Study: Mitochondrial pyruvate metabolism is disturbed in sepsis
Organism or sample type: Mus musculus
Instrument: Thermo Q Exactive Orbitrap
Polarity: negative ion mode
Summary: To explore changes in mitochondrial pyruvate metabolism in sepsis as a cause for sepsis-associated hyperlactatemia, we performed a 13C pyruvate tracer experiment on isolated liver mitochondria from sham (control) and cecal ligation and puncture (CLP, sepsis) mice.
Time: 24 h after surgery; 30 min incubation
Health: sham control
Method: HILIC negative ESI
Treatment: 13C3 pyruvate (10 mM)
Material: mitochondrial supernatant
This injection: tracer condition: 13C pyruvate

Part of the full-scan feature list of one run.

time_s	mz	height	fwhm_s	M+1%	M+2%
691	170.082	3.2e6	193	-	-
691	166.087	3.1e6	1087	-	-
691	133.051	2.5e6	169	-	-
692	142.051	1.8e6	105	-	-
692	139.040	4.0e5	119	-	-
693	158.893	3.9e5	8	-	-
694	240.124	4.2e5	11	-	-
695	147.030	4.0e5	6	-	-
695	100.934	8.4e6	16	-	-
695	170.046	3.1e5	119	-	-
696	156.067	1.4e6	68	-	-
698	212.075	9.2e6	74	-	-
698	99.009	1.8e6	265	-	-
698	153.019	3.8e5	36	-	-
699	158.893	3.4e5	6	-	-
700	203.056	2.9e6	65	-	-
702	155.035	7.2e5	40	-	-
703	147.030	4.9e5	3	-	-
704	212.075	9.7e6	12	-	-
704	160.061	1.3e6	90	-	-
704	134.025	4.3e5	567	-	-
704	120.045	3.0e5	124	-	-
705	126.056	5.2e5	76	-	-
705	240.123	4.9e5	3	-	-
706	171.086	3.2e5	156	-	-
707	224.092	4.1e5	98	-	-
709	185.065	3.3e5	33	-	-
710	155.002	9.1e6	21	-	-
710	116.921	3.7e6	454	-	-
710	153.056	8.5e5	13	-	-
710	111.045	4.8e5	141	-	-
710	147.030	4.0e5	4	-	-
710	189.040	3.2e5	80	-	-
710	227.053	3.1e5	91	-	-
711	100.934	8.6e6	9	-	-
711	184.061	3.9e6	57	-	-
711	114.020	7.6e5	227	-	-
711	123.045	6.6e5	66	-	-
712	211.022	6.9e5	81	-	-
714	185.045	1.1e6	112	-	-
714	158.893	3.1e5	10	-	-
715	186.002	4.1e5	48	-	-
716	353.156	4.5e5	106	-	-
717	216.160	3.2e5	146	-	-
718	153.056	9.1e5	8	-	-
718	265.030	4.6e5	58	-	-
718	184.031	3.2e5	55	-	-
719	147.030	4.3e5	7	-	-
721	200.165	2.3e6	98	-	-
722	233.102	6.1e5	73	-	-
722	200.056	4.1e5	141	-	-
724	116.035	1.1e6	117	-	-
725	100.934	8.1e6	12	-	-
725	227.041	6.8e5	125	-	-
725	214.071	4.6e5	12	-	-
725	167.020	3.1e5	121	-	-
726	147.030	4.5e5	5	-	-
726	109.066	3.9e5	50	-	-
729	353.160	8.6e5	153	23	-
729	147.030	4.0e5	3	-	-
731	147.030	3.8e5	7	-	-
733	218.103	3.7e6	22	10	-
735	350.162	3.5e5	161	-	-
735	99.045	1.0e6	93	-	-
736	197.012	4.1e5	64	-	-
736	352.156	6.5e6	167	-	-
736	234.098	2.3e6	46	-	-
736	203.075	2.1e6	48	-	-
736	220.082	1.1e6	49	-	-
736	103.029	4.7e5	48	-	-
739	225.038	8.9e5	26	-	-
740	100.934	8.6e6	5	-	-
740	183.027	4.8e6	62	-	-
740	187.061	3.2e6	68	-	-
740	102.028	2.9e6	60	-	-
740	147.030	4.1e5	5	-	-
741	158.893	3.3e5	28	-	-
742	100.934	8.6e6	12	-	-
742	344.169	3.1e5	50	-	-
743	432.241	3.5e5	48	-	-
743	87.043	5.4e5	3	-	-
744	147.030	4.0e5	3	-	-
746	147.066	1.8e6	65	-	-
746	147.030	4.8e5	5	-	-
746	171.030	3.9e5	12	-	-
746	211.058	3.8e5	76	-	-
747	112.004	3.1e5	12	-	-
748	139.040	3.7e5	10	-	-
750	389.243	4.0e5	31	-	-
750	230.103	5.5e5	107	-	-
751	155.002	8.5e6	23	-	-
751	154.015	2.6e6	32	-	-
752	147.030	5.0e5	6	-	-
752	171.030	3.6e5	5	-	-
753	87.009	1.1e7	127	-	-
753	155.002	8.3e6	9	-	-
753	114.092	2.4e6	72	-	-
756	141.056	2.5e6	69	-	-
756	139.040	4.1e5	12	-	-
757	219.143	8.9e5	173	-	-
758	100.934	8.3e6	199	-	-
758	113.024	4.4e6	133	6	-
758	189.077	1.8e6	69	8	-
758	212.056	5.5e5	48	-	-
758	167.035	3.3e5	136	-	-
758	280.158	3.1e5	31	-	-
760	210.077	6.2e5	79	-	-
761	218.139	7.8e6	211	-	-
761	147.030	5.8e5	13	-	-
762	140.072	3.7e5	49	-	-
762	226.072	3.3e5	72	-	-
763	112.040	5.3e5	240	-	-
763	194.118	3.3e5	162	-	-
763	158.893	3.1e5	6	-	-
766	155.002	8.1e6	5	-	-
766	198.077	1.0e6	73	-	-
766	316.138	5.3e5	66	-	-
766	240.124	7.1e5	68	-	-
766	228.087	5.4e5	135	-	-
767	171.030	4.0e5	6	-	-
769	141.056	2.7e6	5	-	-
770	115.004	1.1e6	32	-	-
770	147.030	5.9e5	2	-	-
770	158.893	3.3e5	5	-	-
770	139.040	4.4e5	8	-	-
772	147.030	6.4e5	2	-	-
772	171.030	3.7e5	5	-	-
773	246.170	4.9e5	61	-	-
773	135.045	4.7e5	81	-	-
774	141.019	4.4e5	8	-	-
774	129.056	5.5e6	154	7	-
774	141.056	2.8e6	3	-	-
774	144.067	2.5e6	269	-	-
775	147.030	7.1e5	3	-	-
775	158.893	3.1e5	11	-	-
776	302.159	9.8e5	98	-	-
777	139.040	4.7e5	6	-	-
777	141.019	4.5e5	11	-	-
779	88.048	7.8e6	71	11	-
783	172.098	6.9e6	149	7	-
783	169.048	4.1e6	50	-	-
783	158.082	3.7e6	103	-	-
783	242.139	3.2e6	84	-	-
783	186.077	1.9e6	178	-	-
783	125.061	1.6e6	59	-	-
783	169.017	1.5e6	373	-	-
783	226.108	1.5e6	76	-	-
783	168.067	1.2e6	220	-	-
783	238.108	1.2e6	91	18	-
783	230.175	1.1e6	99	-	-
783	157.051	9.8e5	128	-	-
783	240.124	8.5e5	50	-	-
783	171.030	4.8e5	27	-	-
783	183.033	4.7e5	61	-	-
783	181.072	3.4e5	193	-	-
783	174.077	3.2e5	168	-	-
784	155.002	8.9e6	34	-	-
784	139.040	5.1e5	13	-	-
786	147.030	1.0e6	7	-	-
786	243.142	4.2e5	68	-	-
788	141.056	2.2e6	9	-	-
788	169.050	1.8e6	115	-	-
789	83.050	3.8e5	74	-	-
790	182.046	4.4e5	42	-	-
791	318.154	3.8e5	72	-	-
792	87.046	1.2e6	7	-	-
793	259.165	3.2e5	76	-	-
793	139.040	4.4e5	9	-	-
794	147.030	1.3e6	8	-	-
796	171.066	3.2e6	138	-	-
796	141.056	2.4e6	3	-	-
796	154.087	2.2e6	103	10	-
796	108.996	1.7e6	241	-	-
796	150.056	1.4e6	216	-	-
796	152.072	5.5e5	223	-	-
796	258.206	4.2e5	76	-	-
799	103.004	3.1e6	25	-	-
801	379.134	3.3e6	25	-	-
802	232.978	8.2e5	286	-	-
803	172.958	5.5e6	168	-	-
803	401.116	6.2e5	24	-	-
803	380.137	5.2e5	22	-	-
803	115.040	1.0e7	14	-	-
803	147.030	2.4e6	10	-	-
803	126.020	9.3e5	32	-	-
804	133.014	4.7e6	12	-	-
807	130.944	1.1e7	7	-	-
807	155.002	8.5e6	5	-	-
807	147.030	2.8e6	3	-	-
807	87.046	7.4e5	10	-	-
808	127.040	3.7e6	76	6	-
808	212.910	9.7e5	38	-	-
809	133.014	7.0e6	5	-	-
810	171.030	3.0e5	20	-	-
810	147.030	3.4e6	3	-	-
810	139.040	4.1e5	9	-	-
811	94.981	3.2e6	303	-	-
811	87.047	6.1e5	9	-	-
813	230.139	4.3e5	91	-	-
815	147.030	5.1e6	5	-	-
